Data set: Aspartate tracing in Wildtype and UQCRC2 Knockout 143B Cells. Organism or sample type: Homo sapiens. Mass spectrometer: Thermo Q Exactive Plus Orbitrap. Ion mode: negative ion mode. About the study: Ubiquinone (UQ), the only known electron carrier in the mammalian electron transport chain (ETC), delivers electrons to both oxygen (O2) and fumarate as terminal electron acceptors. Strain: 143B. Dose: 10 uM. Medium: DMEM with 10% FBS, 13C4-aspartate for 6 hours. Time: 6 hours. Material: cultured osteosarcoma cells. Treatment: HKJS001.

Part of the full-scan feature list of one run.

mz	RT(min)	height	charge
88.002	10.85	4.1e4	-
108.020	10.85	3.0e4	-
236.023	10.86	1.4e5	-
614.154	10.86	1.1e5	-
633.127	10.88	1.9e5	1
731.095	10.88	3.6e4	-
333.028	10.88	3.5e4	-
156.138	10.88	3.2e4	-
649.100	10.88	3.2e4	-
149.059	10.88	2.7e4	-
406.001	10.88	2.6e4	-
211.169	10.88	2.5e4	-
765.040	10.88	2.4e4	-
244.952	10.88	2.4e4	-
137.949	10.88	2.3e4	-
275.088	10.88	1.9e5	1
655.108	10.88	2.7e4	-
141.018	10.90	3.3e4	-
119.034	10.90	3.0e4	-
111.080	10.90	2.4e4	-
172.097	10.90	2.3e4	-
166.974	10.93	6.6e4	-
99.019	10.93	3.4e4	-
153.054	10.93	3.1e4	-
243.062	10.93	3.0e4	-
150.055	10.93	2.4e4	-
189.039	10.93	2.4e4	-
125.899	10.95	7.6e4	-
266.900	10.95	2.9e4	-
74.023	10.97	1.4e5	-
189.003	10.97	1.3e5	-
157.116	10.97	6.6e4	-
157.129	10.97	6.3e4	-
129.037	10.97	4.5e4	-
133.086	10.97	3.0e4	-
211.169	10.97	2.9e4	-
134.016	10.97	2.3e4	-
588.074	10.98	4.7e4	1
181.086	11.00	3.8e4	-
108.020	11.00	3.6e4	-
168.980	11.00	3.2e4	-
122.043	11.00	2.7e4	-
120.044	11.00	2.6e4	-
214.926	11.00	2.5e4	-
251.070	11.02	6.8e4	-
133.051	11.02	6.0e4	-
157.132	11.02	3.8e4	-
127.002	11.02	3.8e4	-
126.018	11.02	3.6e4	-
265.086	11.02	3.6e4	-
346.982	11.02	3.3e4	-
145.013	11.02	3.1e4	-
83.024	11.05	1.8e5	-
121.051	11.05	1.0e5	-
504.929	11.05	9.2e4	-
130.040	11.05	8.5e4	-
118.040	11.05	8.4e4	-
105.044	11.05	7.6e4	-
150.066	11.05	6.4e4	-
186.077	11.05	4.5e4	-
107.933	11.05	4.1e4	-
125.034	11.05	4.1e4	-
195.138	11.05	3.5e4	-
228.088	11.05	3.2e4	-
504.944	11.05	2.6e4	-
88.987	11.07	2.1e5	-
125.899	11.07	9.0e4	-
113.034	11.07	8.8e4	-
312.855	11.07	5.4e4	-
215.128	11.07	4.2e4	-
306.856	11.07	3.6e4	-
262.076	11.07	3.1e4	-
127.050	11.07	2.6e4	-
210.971	11.07	2.6e4	-
214.188	11.07	2.5e4	-
311.856	11.07	2.5e4	-
275.017	11.08	1.1e5	1
269.039	11.08	3.7e4	-
94.036	11.10	2.3e5	-
116.933	11.10	4.9e4	-
288.949	11.10	4.0e4	-
310.854	11.10	3.2e4	-
251.961	11.10	3.1e4	-
458.948	11.10	2.6e4	-
345.024	11.10	2.6e4	-
485.971	11.10	7.4e4	1
402.994	11.10	3.2e4	-
233.059	11.12	4.9e4	-
137.096	11.12	4.2e4	-
172.097	11.12	3.2e4	-
171.909	11.12	2.9e4	-
154.094	11.12	2.6e4	-
237.134	11.12	2.4e4	-
309.856	11.12	3.6e4	-
505.931	11.12	2.3e4	-
91.029	11.14	1.1e5	-
150.066	11.14	4.7e4	-
136.995	11.14	3.8e4	-
259.012	11.14	3.3e4	-
290.967	11.14	3.0e4	-
